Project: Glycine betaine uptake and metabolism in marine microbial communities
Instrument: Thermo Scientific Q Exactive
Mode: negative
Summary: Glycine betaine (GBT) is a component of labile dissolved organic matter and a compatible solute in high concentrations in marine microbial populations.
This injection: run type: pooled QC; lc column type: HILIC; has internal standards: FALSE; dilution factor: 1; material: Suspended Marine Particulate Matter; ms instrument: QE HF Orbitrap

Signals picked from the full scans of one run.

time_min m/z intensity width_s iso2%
0.08 74.0235 9.0e5 3 -
0.08 84.0191 8.9e5 6 -
0.08 114.0185 8.0e5 4 -
0.08 154.0614 7.4e5 4 -
0.08 155.0355 7.3e5 6 -
0.08 185.0826 7.3e5 4 -
0.08 110.0236 6.6e5 6 -
0.08 169.0513 6.0e5 6 -
0.08 87.0076 5.7e5 11 -
0.08 112.0393 5.5e5 6 -
0.08 126.0298 5.3e5 6 -
0.08 164.0822 4.8e5 4 -
0.08 88.0028 4.8e5 8 -
0.08 100.0028 4.7e5 4 -
0.08 115.0138 4.2e5 5 -
0.08 96.9686 3.9e5 10 -
0.08 85.0032 3.7e5 6 -
0.08 84.0078 3.5e5 5 -
0.08 141.0195 3.5e5 4 -
0.08 136.0143 3.5e5 4 -
0.08 87.0188 3.2e5 10 -
0.08 112.0028 3.1e5 4 -
0.08 112.0142 2.4e5 4 -
0.08 119.0479 2.2e5 5 -
0.08 187.0980 2.0e5 7 -
0.08 109.9988 1.4e5 3 -
0.08 183.0306 1.2e5 3 -
0.12 139.9371 7.8e5 4 -
0.12 61.9913 1.9e5 7 -
0.15 112.9981 5.9e5 22 -
0.15 115.0025 3.6e5 21 -
0.15 336.3275 1.4e5 26 -
0.15 89.0232 1.1e5 5 -
0.16 111.0552 5.4e5 9 -
0.16 108.0555 3.7e5 22 -
0.16 60.9762 2.5e5 12 -
0.16 61.0274 2.1e5 6 -
0.16 227.9328 2.0e5 6 -
0.16 239.1399 1.4e5 5 -
0.16 154.0865 1.3e5 7 -
